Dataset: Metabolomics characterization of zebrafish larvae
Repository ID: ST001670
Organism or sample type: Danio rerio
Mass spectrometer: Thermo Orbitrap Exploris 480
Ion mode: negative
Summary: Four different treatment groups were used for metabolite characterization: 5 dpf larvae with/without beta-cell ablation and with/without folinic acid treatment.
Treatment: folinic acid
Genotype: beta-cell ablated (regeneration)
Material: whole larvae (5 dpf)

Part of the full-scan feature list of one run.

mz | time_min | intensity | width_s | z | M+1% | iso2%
265.041 | 4.21 | 8.3e4 | 18 | - | - | -
274.068 | 4.21 | 6.2e4 | 16 | - | - | -
102.957 | 4.23 | 5.6e4 | 27 | - | - | -
832.607 | 4.24 | 5.9e4 | 14 | 1 | 57 | -
99.009 | 4.25 | 3.4e5 | 6 | - | - | -
829.607 | 4.25 | 1.2e5 | 40 | - | - | -
105.038 | 4.25 | 1.2e5 | 46 | - | - | -
273.073 | 4.26 | 6.7e4 | 20 | - | - | -
88.004 | 4.27 | 3.9e5 | 6 | - | - | -
283.264 | 4.27 | 3.5e5 | 128 | - | - | -
263.044 | 4.27 | 2.2e5 | 17 | - | - | -
242.123 | 4.27 | 1.8e5 | 27 | - | - | -
171.030 | 4.28 | 1.0e5 | 38 | - | - | -
247.046 | 4.28 | 7.3e4 | 20 | - | - | -
218.103 | 4.28 | 5.6e4 | 27 | - | - | -
244.046 | 4.29 | 8.9e4 | 30 | - | - | -
201.040 | 4.32 | 2.4e5 | 31 | - | - | -
277.086 | 4.32 | 1.5e5 | 29 | - | - | -
284.268 | 4.32 | 9.2e4 | 59 | - | - | -
255.028 | 4.33 | 4.6e5 | 33 | 1 | 12 | 34
201.113 | 4.33 | 3.4e5 | 21 | 1 | 16 | -
112.986 | 4.33 | 3.0e5 | 72 | - | - | -
219.051 | 4.33 | 2.6e5 | 31 | 1 | 11 | -
159.030 | 4.33 | 1.8e5 | 40 | - | - | -
313.079 | 4.33 | 1.2e5 | 21 | 1 | 26 | -
259.130 | 4.33 | 6.6e4 | 28 | - | - | -
202.066 | 4.33 | 6.6e4 | 20 | - | - | -
830.610 | 4.33 | 5.5e4 | 54 | - | - | -
165.041 | 4.34 | 2.8e5 | 16 | - | - | -
239.060 | 4.34 | 8.3e4 | 22 | - | - | -
298.042 | 4.34 | 5.6e4 | 28 | - | - | -
244.985 | 4.34 | 5.3e4 | 50 | - | - | -
115.015 | 4.35 | 1.0e5 | 16 | - | - | -
201.027 | 4.36 | 2.6e5 | 12 | - | - | -
158.021 | 4.36 | 1.4e5 | 13 | - | - | -
259.112 | 4.36 | 9.9e4 | 42 | - | - | -
292.022 | 4.36 | 5.6e4 | 13 | - | - | -
187.025 | 4.37 | 2.9e5 | 65 | - | - | -
352.043 | 4.37 | 2.1e5 | 24 | - | - | -
282.252 | 4.37 | 7.8e4 | 117 | - | - | -
266.015 | 4.37 | 6.5e4 | 27 | - | - | -
88.004 | 4.38 | 4.3e5 | 7 | - | - | -
234.048 | 4.38 | 1.8e5 | 19 | - | - | -
420.080 | 4.38 | 7.3e4 | 14 | - | - | -
174.964 | 4.38 | 6.4e4 | 27 | - | - | -
297.059 | 4.41 | 2.9e5 | 17 | - | - | -
420.098 | 4.41 | 2.4e5 | 18 | - | - | -
235.060 | 4.42 | 4.7e5 | 17 | - | - | -
243.034 | 4.42 | 2.9e5 | 28 | - | - | -
272.037 | 4.42 | 2.3e5 | 14 | - | - | -
237.017 | 4.42 | 1.3e5 | 35 | - | - | -
354.040 | 4.42 | 8.6e4 | 21 | - | - | -
341.051 | 4.42 | 7.8e4 | 14 | - | - | -
302.051 | 4.42 | 6.9e4 | 7 | - | - | -
343.061 | 4.42 | 6.5e4 | 20 | - | - | -
199.043 | 4.42 | 5.6e4 | 18 | - | - | -
79.030 | 4.43 | 5.9e5 | 16 | - | - | -
332.058 | 4.43 | 3.0e5 | 18 | - | - | -
530.158 | 4.43 | 2.6e5 | 19 | - | - | -
294.067 | 4.43 | 2.3e5 | 28 | - | - | -
144.992 | 4.44 | 5.7e4 | 20 | - | - | -
234.076 | 4.45 | 1.5e5 | 19 | - | - | -
635.195 | 4.45 | 1.2e5 | 15 | - | - | -
480.120 | 4.45 | 9.7e4 | 18 | - | - | -
215.073 | 4.45 | 7.7e4 | 15 | - | - | -
94.005 | 4.45 | 7.3e4 | 63 | - | - | -
202.091 | 4.45 | 6.5e4 | 58 | - | - | -
362.072 | 4.46 | 3.2e5 | 29 | - | - | -
182.989 | 4.46 | 2.6e5 | 141 | - | - | -
186.031 | 4.46 | 2.3e5 | 58 | - | - | -
236.069 | 4.46 | 2.0e5 | 20 | - | - | -
161.936 | 4.46 | 1.4e5 | 22 | - | - | -
73.522 | 4.46 | 1.3e5 | 28 | - | - | -
376.087 | 4.46 | 1.0e5 | 8 | - | - | -
611.158 | 4.46 | 9.7e4 | 22 | - | - | -
280.031 | 4.46 | 8.2e4 | 20 | - | - | -
895.558 | 4.46 | 7.3e4 | 51 | - | - | -
528.149 | 4.46 | 7.2e4 | 8 | - | - | -
531.160 | 4.46 | 6.5e4 | 10 | - | - | -
158.940 | 4.46 | 6.1e4 | 20 | - | - | -
188.952 | 4.46 | 5.9e4 | 26 | - | - | -
162.893 | 4.46 | 5.9e4 | 11 | - | - | -
207.040 | 4.46 | 5.9e4 | 23 | - | - | -
197.046 | 4.46 | 5.8e4 | 30 | - | - | -
99.009 | 4.47 | 5.4e5 | 9 | - | - | -
88.004 | 4.47 | 4.3e5 | 8 | - | - | -
159.939 | 4.47 | 2.9e5 | 22 | - | - | -
389.055 | 4.47 | 7.5e4 | 14 | - | - | -
118.016 | 4.47 | 6.0e4 | 3 | - | - | -
135.042 | 4.47 | 5.9e4 | 11 | - | - | -
204.942 | 4.48 | 1.4e5 | 11 | - | - | -
234.051 | 4.48 | 1.4e5 | 20 | - | - | -
357.080 | 4.48 | 1.3e5 | 14 | - | - | -
333.062 | 4.48 | 5.4e4 | 14 | - | - | -
178.037 | 4.50 | 7.6e4 | 22 | - | - | -
564.344 | 4.50 | 7.5e4 | 14 | - | - | -
588.169 | 4.50 | 7.3e4 | 11 | - | - | -
496.118 | 4.50 | 6.2e4 | 13 | - | - | -
896.563 | 4.50 | 5.4e4 | 14 | - | - | -
281.249 | 4.51 | 4.0e5 | 101 | - | - | -
122.025 | 4.51 | 1.7e5 | 16 | - | - | -
294.113 | 4.51 | 1.2e5 | 28 | - | - | -
222.063 | 4.51 | 9.6e4 | 24 | - | - | -
849.547 | 4.51 | 9.3e4 | 9 | - | - | -
405.103 | 4.51 | 8.1e4 | 5 | - | - | -
256.237 | 4.51 | 8.0e4 | 6 | - | - | -
297.092 | 4.51 | 7.3e4 | 22 | - | - | -
203.946 | 4.52 | 6.0e4 | 14 | - | - | -
424.075 | 4.52 | 5.4e4 | 7 | - | - | -
226.013 | 4.53 | 5.8e4 | 18 | - | - | -
104.025 | 4.54 | 3.0e5 | 49 | - | - | -
208.986 | 4.54 | 2.3e5 | 31 | - | - | -
151.040 | 4.54 | 1.9e5 | 52 | - | - | -
210.983 | 4.54 | 8.2e4 | 27 | - | - | -
259.076 | 4.54 | 7.8e4 | 19 | - | - | -
80.965 | 4.56 | 5.3e5 | 3 | - | - | -
80.002 | 4.56 | 8.8e4 | 40 | - | - | -
294.050 | 4.56 | 6.8e4 | 12 | - | - | -
119.035 | 4.58 | 1.5e5 | 25 | - | - | -
260.041 | 4.58 | 6.1e4 | 24 | - | - | -
254.016 | 4.59 | 2.9e5 | 38 | 1 | 11 | -
191.108 | 4.59 | 1.7e5 | 135 | - | - | -
229.000 | 4.59 | 1.3e5 | 31 | - | - | -
845.545 | 4.60 | 3.2e5 | 38 | 1 | 48 | -
819.528 | 4.60 | 9.8e4 | 39 | - | - | -
79.030 | 4.61 | 4.5e5 | 4 | - | - | -
111.009 | 4.61 | 2.6e5 | 11 | - | - | -
838.517 | 4.61 | 5.4e4 | 14 | - | - | -
109.041 | 4.63 | 1.8e5 | 34 | - | - | -
760.492 | 4.63 | 7.5e4 | 14 | - | - | -
338.074 | 4.64 | 7.0e4 | 21 | - | - | -
88.004 | 4.65 | 4.1e5 | 3 | - | - | -
303.003 | 4.65 | 3.2e5 | 11 | - | - | -
315.003 | 4.65 | 9.3e4 | 12 | - | - | -
468.101 | 4.65 | 9.0e4 | 26 | - | - | -
377.055 | 4.65 | 8.8e4 | 31 | - | - | -
486.111 | 4.65 | 8.1e4 | 24 | - | - | -
194.906 | 4.65 | 7.2e4 | 18 | - | - | -
112.972 | 4.65 | 6.9e4 | 11 | - | - | -
82.961 | 4.65 | 5.7e4 | 8 | - | - | -
83.014 | 4.65 | 5.5e4 | 9 | - | - | -
269.106 | 4.69 | 7.6e4 | 18 | - | - | -
174.013 | 4.69 | 6.5e4 | 31 | - | - | -
155.046 | 4.69 | 5.5e4 | 18 | - | - | -
279.233 | 4.69 | 5.4e4 | 37 | - | - | -
95.025 | 4.70 | 2.9e5 | 70 | - | - | -
216.015 | 4.70 | 2.7e5 | 31 | - | - | -
189.034 | 4.70 | 2.0e5 | 21 | - | - | -
347.027 | 4.70 | 7.8e4 | 20 | - | - | -
428.049 | 4.70 | 5.6e4 | 12 | - | - | -
219.015 | 4.71 | 7.1e4 | 33 | - | - | -
206.068 | 4.71 | 6.5e4 | 28 | - | - | -
88.004 | 4.72 | 3.9e5 | 7 | - | - | -
112.988 | 4.73 | 2.8e5 | 35 | - | - | -
103.004 | 4.74 | 1.7e5 | 26 | - | - | -
196.045 | 4.74 | 1.7e5 | 22 | - | - | -
105.017 | 4.74 | 8.3e4 | 31 | - | - | -
234.026 | 4.76 | 2.1e5 | 29 | - | - | -
295.067 | 4.76 | 1.3e5 | 20 | - | - | -
237.055 | 4.76 | 7.7e4 | 20 | - | - | -
189.004 | 4.76 | 6.1e4 | 35 | - | - | -
142.999 | 4.77 | 2.3e5 | 39 | - | - | -
837.525 | 4.77 | 9.3e4 | 31 | - | - | -
141.017 | 4.77 | 5.8e4 | 13 | - | - | -
79.030 | 4.78 | 4.5e5 | 10 | - | - | -
862.560 | 4.78 | 9.9e4 | 36 | - | - | -
200.998 | 4.78 | 8.4e4 | 18 | - | - | -
237.025 | 4.78 | 8.1e4 | 24 | - | - | -
200.024 | 4.78 | 6.7e4 | 13 | - | - | -
277.056 | 4.78 | 5.3e4 | 22 | - | - | -
111.009 | 4.79 | 3.2e5 | 20 | - | - | -
202.066 | 4.79 | 6.3e4 | 22 | - | - | -
191.020 | 4.80 | 3.3e5 | 53 | - | - | -
83.014 | 4.80 | 6.9e4 | 18 | - | - | -
295.031 | 4.80 | 6.0e4 | 27 | - | - | -
71.014 | 4.81 | 1.4e5 | 37 | - | - | -
172.098 | 4.83 | 1.7e5 | 20 | - | - | -
133.060 | 4.86 | 1.4e5 | 14 | - | - | -
149.064 | 4.86 | 9.6e4 | 16 | - | - | -
287.036 | 4.86 | 5.8e4 | 67 | - | - | -
343.098 | 4.87 | 1.0e5 | 12 | - | - | -
106.078 | 4.87 | 6.7e4 | 17 | - | - | -
106.041 | 4.88 | 1.6e5 | 92 | - | - | -
116.929 | 4.89 | 4.1e5 | 10 | - | - | -
127.001 | 4.91 | 9.2e4 | 46 | - | - | -
765.576 | 4.91 | 6.3e4 | 24 | - | - | -
99.009 | 4.93 | 6.0e5 | 7 | - | - | -
79.030 | 4.93 | 4.6e5 | 8 | - | - | -
150.067 | 4.93 | 4.3e5 | 16 | - | - | -
109.041 | 4.93 | 2.1e5 | 58 | 1 | 11 | -
263.140 | 4.93 | 9.2e4 | 16 | - | - | -
164.035 | 4.95 | 1.0e5 | 19 | - | - | -
155.010 | 4.96 | 1.1e5 | 14 | - | - | -
281.109 | 4.96 | 1.1e5 | 25 | - | - | -
293.151 | 4.96 | 7.0e4 | 23 | - | - | -
763.580 | 4.96 | 5.4e4 | 28 | - | - | -
109.986 | 4.98 | 9.4e4 | 46 | - | - | -
87.045 | 4.99 | 5.6e4 | 13 | - | - | -
324.060 | 5.01 | 5.5e5 | 33 | - | - | -
162.021 | 5.01 | 5.2e5 | 13 | - | - | -
